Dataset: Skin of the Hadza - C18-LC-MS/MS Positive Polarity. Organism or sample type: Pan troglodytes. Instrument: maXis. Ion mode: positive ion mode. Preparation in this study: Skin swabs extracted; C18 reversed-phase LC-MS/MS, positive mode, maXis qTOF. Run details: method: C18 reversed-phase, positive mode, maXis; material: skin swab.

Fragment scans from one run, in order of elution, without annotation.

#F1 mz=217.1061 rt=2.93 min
mass=125.0523;height=21,mass=125.9901;height=30,mass=130.0844;height=29,mass=130.9703;height=41,mass=147.9448;height=33,mass=158.0883;height=21,mass=163.0666;height=36,mass=168.0420;height=36,mass=173.9906;height=42,mass=177.0090;height=29,mass=177.9864;height=24,mass=195.0475;height=30,mass=201.9379;height=32,mass=217.1053;height=100

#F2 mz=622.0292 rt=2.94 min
mass=203.9829;height=20,mass=242.0689;height=22,mass=243.9315;height=19,mass=245.9292;height=22,mass=265.9412;height=21,mass=289.9406;height=22,mass=320.1013;height=18,mass=343.0100;height=22,mass=349.9674;height=18,mass=357.8404;height=19,mass=413.7962;height=26,mass=455.9892;height=27,mass=460.9166;height=21,mass=477.9911;height=20,mass=515.4360;height=18,mass=542.0176;height=19,mass=552.4308;height=20,mass=622.0354;height=100

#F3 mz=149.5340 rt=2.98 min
mass=98.9725;height=43,mass=111.9669;height=33,mass=113.9426;height=31,mass=119.9908;height=4,mass=128.0200;height=38,mass=128.0515;height=50,mass=130.9680;height=31,mass=131.0135;height=45,mass=132.0043;height=100,mass=134.9962;height=38,mass=138.0440;height=55

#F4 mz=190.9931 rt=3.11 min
mass=85.9626;height=21,mass=102.0540;height=14,mass=105.9598;height=17,mass=105.9775;height=20,mass=122.9753;height=18,mass=125.1277;height=20,mass=126.9513;height=16,mass=137.9855;height=15,mass=140.0295;height=15,mass=140.9793;height=16,mass=149.9664;height=20,mass=166.9805;height=24,mass=167.9769;height=100,mass=169.9719;height=26,mass=170.9850;height=22,mass=172.9979;height=17,mass=178.0605;height=17,mass=190.9967;height=13

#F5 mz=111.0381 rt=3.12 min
mass=78.0692;height=22,mass=79.0203;height=36,mass=87.0057;height=37,mass=88.0227;height=100,mass=89.0724;height=5,mass=97.0276;height=68,mass=99.0117;height=52,mass=100.0295;height=24,mass=101.1202;height=9,mass=106.0369;height=21,mass=109.0326;height=25

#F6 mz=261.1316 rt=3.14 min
mass=109.0969;height=18,mass=109.1468;height=15,mass=144.0015;height=24,mass=144.9946;height=17,mass=162.0074;height=28,mass=169.9233;height=21,mass=178.9477;height=12,mass=179.9891;height=18,mass=180.0184;height=13,mass=200.1250;height=14,mass=200.9472;height=13,mass=203.0325;height=14,mass=208.1408;height=18,mass=219.9566;height=14,mass=242.1769;height=20,mass=248.9185;height=12,mass=257.9386;height=19,mass=261.1331;height=100

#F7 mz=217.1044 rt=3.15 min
mass=110.0981;height=20,mass=129.9845;height=30,mass=144.0004;height=52,mass=155.1026;height=38,mass=158.0882;height=31,mass=171.1332;height=29,mass=172.0995;height=10,mass=176.9268;height=31,mass=186.9312;height=34,mass=188.0037;height=39,mass=193.0089;height=45,mass=194.9437;height=55,mass=214.1120;height=59,mass=217.1033;height=100

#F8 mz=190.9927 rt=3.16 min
mass=85.0652;height=18,mass=98.9559;height=21,mass=98.9743;height=24,mass=105.9611;height=20,mass=116.9643;height=23,mass=125.9608;height=15,mass=126.9557;height=22,mass=129.9776;height=18,mass=136.9446;height=19,mass=139.9810;height=17,mass=146.9715;height=18,mass=149.9389;height=22,mass=149.9648;height=58,mass=150.9656;height=17,mass=158.0330;height=25,mass=166.9795;height=30,mass=167.9749;height=100,mass=174.0243;height=18

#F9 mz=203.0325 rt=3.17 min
mass=84.9571;height=59,mass=101.9535;height=53,mass=133.9745;height=44,mass=143.9951;height=98,mass=144.9945;height=57,mass=150.9852;height=60,mass=159.9659;height=80,mass=160.9607;height=62,mass=163.0014;height=51,mass=165.0551;height=60,mass=172.9820;height=60,mass=180.0129;height=100,mass=181.9655;height=78,mass=184.0014;height=50,mass=184.9681;height=52,mass=190.1112;height=100,mass=190.9565;height=55,mass=200.0995;height=76

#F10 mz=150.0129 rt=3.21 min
mass=104.0118;height=63,mass=109.9377;height=5,mass=128.0224;height=44,mass=128.0471;height=21,mass=131.9254;height=33,mass=131.9460;height=15,mass=131.9711;height=44,mass=132.0031;height=100,mass=140.0561;height=68,mass=150.0134;height=72

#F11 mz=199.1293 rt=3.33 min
mass=97.9901;height=30,mass=101.0624;height=30,mass=109.0784;height=25,mass=109.1034;height=26,mass=115.9807;height=35,mass=128.0809;height=20,mass=140.0439;height=23,mass=141.0999;height=43,mass=152.0330;height=30,mass=158.9596;height=27,mass=167.0693;height=32,mass=170.0584;height=25,mass=174.8888;height=20,mass=175.9882;height=29,mass=177.9775;height=32,mass=181.1302;height=21,mass=183.1492;height=30,mass=199.1304;height=100

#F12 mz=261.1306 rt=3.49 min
mass=143.9988;height=25,mass=154.9299;height=23,mass=186.1090;height=23,mass=199.1201;height=19,mass=203.0361;height=45,mass=219.9382;height=26,mass=220.0002;height=23,mass=220.8857;height=19,mass=221.0737;height=26,mass=225.1493;height=21,mass=227.1286;height=21,mass=230.0775;height=24,mass=230.1378;height=21,mass=231.0677;height=22,mass=238.0317;height=22,mass=239.0352;height=27,mass=256.0081;height=22,mass=261.1320;height=100

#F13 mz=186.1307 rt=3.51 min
mass=75.0228;height=13,mass=84.9566;height=17,mass=110.9786;height=17,mass=123.9435;height=16,mass=124.9704;height=18,mass=125.0371;height=14,mass=125.9867;height=17,mass=127.0908;height=29,mass=129.0415;height=16,mass=144.9929;height=16,mass=145.1066;height=24,mass=163.1149;height=100,mass=164.1221;height=37,mass=165.0559;height=20,mass=175.0154;height=18,mass=181.1260;height=29,mass=182.1247;height=18,mass=186.1318;height=81

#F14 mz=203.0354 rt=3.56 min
mass=84.9587;height=57,mass=113.9601;height=45,mass=139.9808;height=41,mass=140.0114;height=56,mass=140.9847;height=43,mass=143.9964;height=100,mass=144.9917;height=37,mass=146.0795;height=55,mass=156.1029;height=58,mass=163.0043;height=52,mass=163.0621;height=56,mass=167.1135;height=35,mass=177.0044;height=52,mass=180.0647;height=42,mass=190.9741;height=49,mass=193.1066;height=51,mass=197.0079;height=44,mass=199.9545;height=40

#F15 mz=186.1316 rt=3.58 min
mass=97.9903;height=28,mass=99.0620;height=30,mass=125.0350;height=28,mass=125.9839;height=28,mass=127.0931;height=44,mass=139.0708;height=29,mass=143.9954;height=39,mass=145.1059;height=82,mass=148.1897;height=34,mass=162.0086;height=82,mass=162.9124;height=27,mass=163.1145;height=100,mass=164.1200;height=34,mass=165.0101;height=30,mass=167.9809;height=25,mass=175.0551;height=27,mass=181.1251;height=48,mass=183.1298;height=26

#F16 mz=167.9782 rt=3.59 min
mass=82.0237;height=48,mass=84.9589;height=52,mass=84.9759;height=59,mass=98.9596;height=53,mass=109.0311;height=66,mass=116.9746;height=72,mass=125.9861;height=51,mass=126.0464;height=71,mass=128.9513;height=60,mass=138.9876;height=76,mass=144.0004;height=100,mass=144.9625;height=75,mass=146.0291;height=74,mass=149.9642;height=56,mass=157.0408;height=62,mass=159.0654;height=52,mass=162.0052;height=53,mass=167.9790;height=91

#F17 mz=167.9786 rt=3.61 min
mass=84.9593;height=53,mass=91.0560;height=39,mass=98.9572;height=66,mass=107.9543;height=21,mass=112.0748;height=32,mass=116.9670;height=36,mass=118.9548;height=51,mass=121.9683;height=24,mass=125.9872;height=49,mass=126.9488;height=39,mass=140.0257;height=39,mass=144.0108;height=25,mass=146.0316;height=50,mass=149.9704;height=29,mass=151.0962;height=50,mass=152.8314;height=8,mass=162.0084;height=41,mass=167.9766;height=100

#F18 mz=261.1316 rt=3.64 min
mass=101.9543;height=15,mass=103.0533;height=15,mass=137.1003;height=14,mass=143.9955;height=16,mass=179.0020;height=11,mass=179.0871;height=23,mass=179.9982;height=15,mass=182.9818;height=14,mass=186.1123;height=10,mass=194.9651;height=10,mass=200.1122;height=10,mass=203.0536;height=10,mass=203.9896;height=12,mass=223.9254;height=12,mass=234.8463;height=12,mass=239.1373;height=15,mass=246.0021;height=14,mass=261.1350;height=100

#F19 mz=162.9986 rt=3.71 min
mass=107.0673;height=48,mass=116.9634;height=7,mass=118.9651;height=32,mass=120.9751;height=36,mass=123.9719;height=32,mass=137.0531;height=37,mass=139.9850;height=100,mass=140.0321;height=37,mass=140.0886;height=8,mass=140.1662;height=24,mass=144.9963;height=38,mass=147.0827;height=25,mass=149.0715;height=35,mass=149.9783;height=58,mass=152.9881;height=35,mass=154.0177;height=34,mass=160.0669;height=34,mass=163.0003;height=48

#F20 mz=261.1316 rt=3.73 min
mass=129.0909;height=20,mass=143.9955;height=35,mass=162.0072;height=19,mass=162.9626;height=16,mass=186.1158;height=25,mass=198.0020;height=18,mass=203.0376;height=46,mass=218.9601;height=17,mass=221.0480;height=17,mass=221.9949;height=13,mass=222.0363;height=20,mass=229.0740;height=13,mass=236.9676;height=14,mass=237.0808;height=25,mass=238.0062;height=10,mass=249.0320;height=21,mass=259.1123;height=10,mass=261.1320;height=100

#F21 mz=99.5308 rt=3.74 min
mass=75.9373;height=3,mass=87.0055;height=100,mass=88.0206;height=74,mass=97.0045;height=30,mass=97.0277;height=94,mass=98.0294;height=37

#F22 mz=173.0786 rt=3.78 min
mass=87.0446;height=30,mass=89.0539;height=32,mass=94.0703;height=8,mass=95.0835;height=29,mass=97.9921;height=28,mass=114.0894;height=34,mass=132.0092;height=74,mass=133.9268;height=33,mass=135.0404;height=26,mass=142.9792;height=30,mass=143.0291;height=12,mass=149.0207;height=32,mass=149.0474;height=32,mass=150.0161;height=41,mass=150.9834;height=20,mass=151.0127;height=6,mass=159.9791;height=26,mass=173.0763;height=100

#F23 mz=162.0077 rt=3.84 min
mass=80.9395;height=53,mass=84.9593;height=66,mass=98.0887;height=30,mass=101.9841;height=55,mass=116.9701;height=34,mass=118.9654;height=28,mass=121.9725;height=57,mass=122.0142;height=53,mass=125.9792;height=53,mass=127.0961;height=60,mass=138.9616;height=28,mass=139.9805;height=94,mass=140.0418;height=76,mass=144.9832;height=48,mass=149.0647;height=49,mass=149.9713;height=40,mass=160.0648;height=49,mass=162.0075;height=100

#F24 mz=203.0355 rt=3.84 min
mass=84.9586;height=36,mass=97.9936;height=54,mass=116.0666;height=47,mass=130.0848;height=100,mass=143.9938;height=42,mass=157.0281;height=47,mass=160.9867;height=42,mass=161.0069;height=39,mass=162.0087;height=90,mass=162.1340;height=47,mass=163.0188;height=42,mass=179.0016;height=54,mass=180.0191;height=48,mass=181.0128;height=66,mass=186.1336;height=58,mass=187.0053;height=35,mass=195.0258;height=35,mass=197.0105;height=46

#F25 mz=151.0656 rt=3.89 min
mass=79.9551;height=78,mass=101.9679;height=7,mass=110.0253;height=96,mass=110.0670;height=91,mass=119.0363;height=84,mass=128.0224;height=48,mass=128.0494;height=94,mass=130.0233;height=65,mass=140.0614;height=100,mass=149.0611;height=90,mass=149.0837;height=23

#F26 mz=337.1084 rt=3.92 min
mass=113.0327;height=47,mass=138.1267;height=56,mass=168.1334;height=49,mass=182.9957;height=45,mass=197.0475;height=52,mass=203.1786;height=34,mass=204.0013;height=41,mass=220.0276;height=33,mass=224.1014;height=59,mass=238.1825;height=45,mass=238.9133;height=45,mass=250.0228;height=53,mass=250.9006;height=69,mass=268.9701;height=44,mass=282.9930;height=39,mass=289.9384;height=45,mass=321.2321;height=39,mass=337.1079;height=100

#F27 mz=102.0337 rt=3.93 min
mass=79.0182;height=52,mass=79.8916;height=5,mass=84.9611;height=7,mass=88.0223;height=100,mass=91.0280;height=9,mass=97.0279;height=36,mass=100.0367;height=10

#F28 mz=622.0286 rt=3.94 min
mass=229.9218;height=28,mass=296.8687;height=42,mass=302.9525;height=30,mass=318.9131;height=27,mass=351.9626;height=28,mass=375.4295;height=35,mass=430.9019;height=30,mass=449.9099;height=31,mass=451.9280;height=26,mass=468.3983;height=29,mass=475.8372;height=28,mass=478.9649;height=28,mass=497.8310;height=40,mass=540.0056;height=58,mass=552.4534;height=32,mass=559.1514;height=33,mass=564.1081;height=31,mass=622.0317;height=100

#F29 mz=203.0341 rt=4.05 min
mass=101.9519;height=31,mass=101.9920;height=35,mass=111.0789;height=28,mass=116.9979;height=33,mass=131.9758;height=48,mass=143.9974;height=100,mass=144.1033;height=28,mass=144.9902;height=33,mass=159.9890;height=30,mass=160.9663;height=36,mass=162.0058;height=99,mass=162.9963;height=28,mass=163.0362;height=31,mass=168.9816;height=27,mass=174.0511;height=29,mass=192.0576;height=38,mass=194.9671;height=29,mass=200.0917;height=37

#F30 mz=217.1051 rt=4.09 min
mass=110.1108;height=21,mass=125.9633;height=13,mass=133.0858;height=9,mass=133.1179;height=21,mass=154.9098;height=18,mass=154.9890;height=19,mass=158.0584;height=25,mass=158.0759;height=33,mass=161.0948;height=13,mass=165.9917;height=18,mass=175.0886;height=15,mass=177.9758;height=17,mass=195.0058;height=15,mass=196.9932;height=20,mass=199.9538;height=18,mass=212.9908;height=11,mass=217.1056;height=100

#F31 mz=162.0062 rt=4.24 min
mass=97.9016;height=6,mass=101.9499;height=34,mass=107.0427;height=6,mass=115.9422;height=29,mass=117.9806;height=25,mass=121.9704;height=27,mass=135.0103;height=30,mass=135.0865;height=31,mass=139.9823;height=100,mass=140.0605;height=16,mass=143.9993;height=25,mass=144.0628;height=24,mass=144.9902;height=23,mass=149.0668;height=34,mass=157.9936;height=27,mass=160.0645;height=37

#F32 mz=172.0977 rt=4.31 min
mass=88.0117;height=54,mass=97.9920;height=57,mass=114.0919;height=100,mass=128.0561;height=60,mass=132.0031;height=57,mass=141.9491;height=81,mass=144.0031;height=23,mass=150.0133;height=89,mass=154.9445;height=55,mass=172.0942;height=67

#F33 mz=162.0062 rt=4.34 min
mass=90.1114;height=5,mass=97.9961;height=53,mass=98.9569;height=56,mass=104.0464;height=54,mass=116.9636;height=41,mass=121.9745;height=100,mass=125.9836;height=35,mass=137.9930;height=31,mass=139.9795;height=99,mass=143.9958;height=70,mass=144.9927;height=65,mass=145.0094;height=57,mass=149.0668;height=62,mass=154.0648;height=22,mass=162.0071;height=44

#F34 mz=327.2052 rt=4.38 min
mass=113.0553;height=31,mass=136.0757;height=40,mass=214.1203;height=100,mass=215.1222;height=52,mass=218.2781;height=22,mass=233.0632;height=27,mass=234.0568;height=23,mass=243.1344;height=28,mass=256.9056;height=28,mass=264.0901;height=28,mass=266.8955;height=33,mass=267.1359;height=29,mass=267.2627;height=31,mass=279.0951;height=34,mass=287.0056;height=22,mass=303.0821;height=22,mass=325.1690;height=28,mass=325.7034;height=49

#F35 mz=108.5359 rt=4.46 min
mass=87.0045;height=87,mass=90.9230;height=38,mass=97.0265;height=91,mass=97.9922;height=74,mass=98.0158;height=100

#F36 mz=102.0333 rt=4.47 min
mass=79.0164;height=67,mass=88.0221;height=100,mass=88.9189;height=4,mass=89.0164;height=14,mass=94.9110;height=11,mass=97.0269;height=57

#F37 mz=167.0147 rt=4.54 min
mass=84.9567;height=62,mass=102.9703;height=100,mass=110.0651;height=42,mass=124.0885;height=98,mass=125.9856;height=57,mass=133.9751;height=47,mass=139.9782;height=22,mass=143.9972;height=65,mass=145.9975;height=81,mass=147.9717;height=58,mass=151.0953;height=40,mass=155.9871;height=67

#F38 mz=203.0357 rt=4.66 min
mass=83.0193;height=44,mass=83.0845;height=38,mass=101.0592;height=32,mass=142.0592;height=34,mass=143.0562;height=50,mass=143.9990;height=100,mass=145.0080;height=44,mass=162.0101;height=62,mass=168.9932;height=34,mass=172.9969;height=54,mass=177.9800;height=37,mass=180.0175;height=39,mass=186.1075;height=35

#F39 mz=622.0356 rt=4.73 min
mass=83.0209;height=50,mass=102.0648;height=42,mass=262.9328;height=42,mass=270.8939;height=48,mass=311.9531;height=49,mass=369.0539;height=62,mass=373.9666;height=43,mass=396.9669;height=44,mass=397.8785;height=41,mass=413.9928;height=47,mass=439.5284;height=47,mass=449.8799;height=48,mass=491.4982;height=47,mass=513.0270;height=52,mass=535.6888;height=42,mass=558.0161;height=47,mass=585.4029;height=49,mass=622.0359;height=100

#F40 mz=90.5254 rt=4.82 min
mass=79.0168;height=69,mass=87.0021;height=59,mass=88.0229;height=100,mass=89.0222;height=71

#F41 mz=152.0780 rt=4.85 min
mass=97.9926;height=31,mass=108.0392;height=59,mass=109.9030;height=30,mass=110.0698;height=40,mass=110.9748;height=42,mass=118.0547;height=53,mass=120.8753;height=27,mass=124.0590;height=47,mass=129.0616;height=100,mass=132.0633;height=50,mass=135.0041;height=40,mass=135.9251;height=31,mass=138.0076;height=47,mass=139.0231;height=43,mass=140.9355;height=23,mass=140.9945;height=27,mass=150.0764;height=52,mass=152.0748;height=65

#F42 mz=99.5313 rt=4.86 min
mass=79.0180;height=38,mass=83.9403;height=3,mass=88.0256;height=100,mass=97.0273;height=47,mass=98.0165;height=33

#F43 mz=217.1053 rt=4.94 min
mass=119.0829;height=15,mass=134.0124;height=14,mass=135.9249;height=13,mass=141.9900;height=14,mass=149.9693;height=12,mass=153.9815;height=17,mass=172.0849;height=21,mass=173.9967;height=24,mass=176.0818;height=17,mass=177.9794;height=22,mass=180.0222;height=2,mass=183.0762;height=12,mass=192.9688;height=20,mass=195.0485;height=22,mass=198.0392;height=15,mass=199.0730;height=7,mass=217.1049;height=100

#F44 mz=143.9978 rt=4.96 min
mass=84.9577;height=73,mass=100.9892;height=32,mass=104.0127;height=65,mass=116.9685;height=63,mass=119.9613;height=36,mass=121.9665;height=58,mass=122.0170;height=51,mass=125.9866;height=100

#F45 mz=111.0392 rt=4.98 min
mass=87.0042;height=80,mass=88.0242;height=100,mass=91.0277;height=68,mass=97.0293;height=66,mass=99.0131;height=84,mass=100.0303;height=66,mass=109.0168;height=62

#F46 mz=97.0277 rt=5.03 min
mass=78.3861;height=100

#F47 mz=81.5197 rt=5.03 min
mass=79.0153;height=100,mass=79.5177;height=57,mass=79.5522;height=12

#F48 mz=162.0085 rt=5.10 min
mass=84.9577;height=40,mass=101.9543;height=57,mass=115.0453;height=91,mass=121.9706;height=42,mass=139.9841;height=100,mass=143.9966;height=39,mass=145.0794;height=51,mass=162.0079;height=99

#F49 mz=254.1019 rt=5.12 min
mass=83.0226;height=45,mass=89.0616;height=50,mass=123.1194;height=53,mass=131.0710;height=33,mass=159.0104;height=53,mass=170.0410;height=41,mass=172.0249;height=34,mass=172.0977;height=100,mass=194.0002;height=36,mass=195.0317;height=41,mass=196.1022;height=45,mass=196.9941;height=40,mass=213.0092;height=55,mass=214.1205;height=64,mass=221.9868;height=50,mass=236.1367;height=36,mass=239.1526;height=43,mass=254.1027;height=34

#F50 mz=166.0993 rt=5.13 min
mass=84.9540;height=39,mass=124.0881;height=71,mass=125.0908;height=45,mass=125.9851;height=79,mass=142.0563;height=3,mass=142.9796;height=50,mass=143.9978;height=100,mass=149.0211;height=22,mass=155.9813;height=46,mass=162.0145;height=56,mass=166.1020;height=89

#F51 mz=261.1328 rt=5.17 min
mass=123.0440;height=27,mass=134.9895;height=21,mass=183.0862;height=18,mass=186.1117;height=18,mass=187.1220;height=19,mass=190.1613;height=26,mass=192.1073;height=19,mass=203.0285;height=23,mass=216.8852;height=27,mass=227.1673;height=18,mass=238.9951;height=19,mass=239.0289;height=16,mass=243.1903;height=29,mass=261.1304;height=100

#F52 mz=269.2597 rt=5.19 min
mass=111.1189;height=43,mass=116.9744;height=20,mass=125.1349;height=38,mass=172.0923;height=32,mass=173.1084;height=44,mass=174.1327;height=46,mass=183.1618;height=36,mass=186.1098;height=40,mass=187.0080;height=36,mass=195.2035;height=16,mass=209.9757;height=28,mass=214.9165;height=28,mass=215.1060;height=46,mass=224.0767;height=8,mass=226.0632;height=63,mass=226.8950;height=17,mass=248.0076;height=30,mass=269.2588;height=100

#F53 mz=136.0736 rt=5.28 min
mass=103.0109;height=18,mass=115.0474;height=17,mass=116.0176;height=11,mass=116.9962;height=15,mass=124.0544;height=19,mass=133.9755;height=11,mass=134.0169;height=12,mass=136.0746;height=100

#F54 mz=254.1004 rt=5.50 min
mass=82.9410;height=51,mass=121.9705;height=62,mass=136.0731;height=53,mass=140.0397;height=36,mass=172.0990;height=64,mass=173.1093;height=52,mass=173.9756;height=48,mass=185.0261;height=34,mass=189.0858;height=33,mass=212.0178;height=37,mass=212.0815;height=34,mass=217.0615;height=44,mass=219.1256;height=41,mass=229.9512;height=59,mass=233.8052;height=39,mass=239.1487;height=43,mass=248.8446;height=57,mass=254.1026;height=100

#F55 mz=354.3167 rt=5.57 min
mass=95.0314;height=64,mass=98.9770;height=70,mass=103.0937;height=86,mass=109.0997;height=63,mass=140.0680;height=62,mass=168.1073;height=100,mass=172.1005;height=59,mass=179.0004;height=70,mass=240.0882;height=66,mass=243.1353;height=73,mass=294.1338;height=75,mass=296.2790;height=62,mass=299.9969;height=67,mass=313.1779;height=98,mass=315.7956;height=60,mass=331.1938;height=85,mass=331.3065;height=71,mass=344.1319;height=64

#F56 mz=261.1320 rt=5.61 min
mass=93.9065;height=21,mass=111.0560;height=26,mass=123.0794;height=25,mass=130.9797;height=26,mass=144.0033;height=28,mass=144.9951;height=28,mass=177.9550;height=21,mass=186.1145;height=21,mass=193.1588;height=24,mass=201.9977;height=25,mass=203.0408;height=26,mass=217.1226;height=33,mass=219.9677;height=20,mass=221.0453;height=30,mass=221.1517;height=23,mass=239.9428;height=21,mass=247.9855;height=26,mass=261.1337;height=100

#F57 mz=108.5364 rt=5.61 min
mass=96.8559;height=57,mass=97.0302;height=100,mass=97.9942;height=88,mass=98.0138;height=69,mass=100.1035;height=74

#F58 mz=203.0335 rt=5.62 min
mass=84.9593;height=64,mass=86.0993;height=61,mass=97.9883;height=47,mass=101.0606;height=52,mass=120.9776;height=35,mass=130.0824;height=57,mass=142.9459;height=17,mass=143.9971;height=50,mass=144.9919;height=100,mass=145.0909;height=63,mass=159.9666;height=31,mass=160.9841;height=40,mass=178.9908;height=44,mass=186.0413;height=44,mass=197.0020;height=45,mass=203.0303;height=50

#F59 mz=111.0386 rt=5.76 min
mass=88.0236;height=61,mass=96.0088;height=53,mass=97.0289;height=100,mass=98.0160;height=36,mass=109.0290;height=19

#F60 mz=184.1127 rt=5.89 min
mass=97.9697;height=40,mass=98.9916;height=32,mass=102.9767;height=29,mass=105.0358;height=95,mass=107.0757;height=50,mass=114.9451;height=31,mass=117.9778;height=39,mass=125.0307;height=32,mass=125.9873;height=75,mass=139.9904;height=40,mass=141.9648;height=34,mass=143.9981;height=65,mass=161.9446;height=49,mass=161.9674;height=32,mass=162.0150;height=39,mass=168.9823;height=36,mass=169.0857;height=41,mass=184.1140;height=100

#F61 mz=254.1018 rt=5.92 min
mass=151.0986;height=18,mass=152.9494;height=20,mass=153.1315;height=25,mass=158.0266;height=17,mass=172.0988;height=100,mass=178.0881;height=25,mass=179.0764;height=18,mass=179.1297;height=24,mass=180.0729;height=18,mass=194.9401;height=18,mass=194.9957;height=15,mass=199.1767;height=31,mass=212.0059;height=19,mass=212.0252;height=31,mass=216.0552;height=20,mass=239.1557;height=34,mass=241.1090;height=22,mass=254.1038;height=84

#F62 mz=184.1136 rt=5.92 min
mass=95.0198;height=24,mass=97.9944;height=27,mass=99.9705;height=26,mass=105.0367;height=28,mass=106.0601;height=18,mass=113.9602;height=29,mass=114.9621;height=22,mass=131.0847;height=40,mass=139.9880;height=26,mass=143.9937;height=73,mass=150.9765;height=18,mass=151.0376;height=17,mass=151.9062;height=24,mass=159.9897;height=18,mass=167.0880;height=20,mass=169.0831;height=20,mass=180.9758;height=29,mass=184.1129;height=100

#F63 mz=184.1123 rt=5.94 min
mass=83.0822;height=31,mass=92.0431;height=20,mass=97.0812;height=22,mass=101.9500;height=11,mass=106.0647;height=13,mass=107.0738;height=13,mass=113.9634;height=19,mass=117.9769;height=18,mass=124.0320;height=12,mass=125.0336;height=30,mass=136.9371;height=14,mass=141.9826;height=22,mass=143.0816;height=13,mass=143.9986;height=10,mass=159.9655;height=18,mass=162.0083;height=24,mass=184.1119;height=100

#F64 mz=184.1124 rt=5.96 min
mass=97.9689;height=17,mass=99.9723;height=31,mass=105.0346;height=30,mass=117.9744;height=11,mass=119.9564;height=32,mass=124.0365;height=20,mass=141.9561;height=29,mass=142.0158;height=3,mass=143.0816;height=27,mass=143.9581;height=32,mass=143.9928;height=16,mass=159.9693;height=46,mass=161.9685;height=30,mass=162.0076;height=13,mass=168.0786;height=24,mass=169.0854;height=21,mass=180.0166;height=27,mass=184.1122;height=100

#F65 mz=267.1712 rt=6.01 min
mass=98.9835;height=100,mass=111.0392;height=39,mass=155.0500;height=50,mass=179.0892;height=56,mass=186.1173;height=50,mass=200.0356;height=54,mass=202.0117;height=39,mass=211.1179;height=37,mass=212.1099;height=42,mass=215.1553;height=47,mass=231.1491;height=21,mass=239.1550;height=55,mass=254.0680;height=46

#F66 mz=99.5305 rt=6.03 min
mass=87.0056;height=39,mass=88.0025;height=60,mass=88.0204;height=68,mass=97.0066;height=44,mass=97.0281;height=100,mass=98.0187;height=67

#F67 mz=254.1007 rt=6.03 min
mass=95.0834;height=35,mass=97.0614;height=35,mass=122.0492;height=31,mass=130.0846;height=28,mass=133.0891;height=45,mass=139.1138;height=33,mass=140.9891;height=36,mass=149.1299;height=31,mass=171.1726;height=33,mass=172.0972;height=74,mass=173.0951;height=30,mass=177.1044;height=40,mass=187.1383;height=36,mass=194.0743;height=26,mass=214.1183;height=30,mass=237.2156;height=42,mass=250.9433;height=32,mass=254.1019;height=100

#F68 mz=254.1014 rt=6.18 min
mass=112.0725;height=27,mass=133.0861;height=30,mass=136.0150;height=45,mass=141.0554;height=27,mass=151.1521;height=24,mass=152.9516;height=21,mass=171.9568;height=22,mass=172.1004;height=100,mass=174.1092;height=27,mass=181.0637;height=24,mass=206.9788;height=19,mass=207.2621;height=13,mass=214.0023;height=32,mass=214.1390;height=18,mass=232.0268;height=22,mass=236.0416;height=24,mass=236.1944;height=35,mass=254.1021;height=100

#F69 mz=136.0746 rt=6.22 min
mass=100.0283;height=2,mass=111.9971;height=24,mass=123.0556;height=27,mass=136.0737;height=100

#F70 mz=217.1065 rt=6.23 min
mass=133.9618;height=23,mass=151.9774;height=27,mass=155.1087;height=33,mass=162.9558;height=25,mass=164.1101;height=46,mass=170.9810;height=33,mass=173.1063;height=39,mass=177.1132;height=34,mass=182.1037;height=32,mass=208.7853;height=11,mass=217.1073;height=100

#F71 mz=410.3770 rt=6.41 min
mass=149.0211;height=50,mass=155.0565;height=62,mass=163.1562;height=60,mass=177.1262;height=50,mass=181.0881;height=47,mass=210.1807;height=47,mass=224.1991;height=44,mass=276.2304;height=51,mass=294.2769;height=48,mass=321.3383;height=51,mass=336.3719;height=44,mass=345.1727;height=42,mass=348.3232;height=39,mass=363.0888;height=48,mass=371.1690;height=100,mass=376.3305;height=70,mass=408.3562;height=46,mass=410.3728;height=90

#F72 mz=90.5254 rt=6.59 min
mass=77.0172;height=100,mass=79.0157;height=49,mass=84.0126;height=47,mass=86.0182;height=14,mass=88.0119;height=63,mass=88.0250;height=69,mass=88.0791;height=69,mass=88.0977;height=18

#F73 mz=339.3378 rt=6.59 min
mass=95.0835;height=36,mass=100.1174;height=50,mass=158.0937;height=30,mass=221.8826;height=23,mass=224.0786;height=31,mass=234.1606;height=31,mass=239.0906;height=20,mass=257.2152;height=25,mass=272.9814;height=38,mass=280.0296;height=24,mass=281.1886;height=23,mass=281.2853;height=34,mass=316.8450;height=25,mass=320.2906;height=27,mass=321.1844;height=20,mass=323.2936;height=27,mass=335.2053;height=21,mass=339.3384;height=100

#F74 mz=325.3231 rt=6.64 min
mass=101.0691;height=28,mass=111.1152;height=23,mass=114.1431;height=32,mass=130.0581;height=25,mass=151.9016;height=30,mass=153.1293;height=32,mass=161.0656;height=22,mass=210.0832;height=29,mass=239.1624;height=33,mass=265.2594;height=32,mass=280.0376;height=25,mass=283.2668;height=43,mass=284.0309;height=21,mass=284.1516;height=19,mass=309.0841;height=40,mass=310.1441;height=25,mass=323.2756;height=50,mass=325.3273;height=100
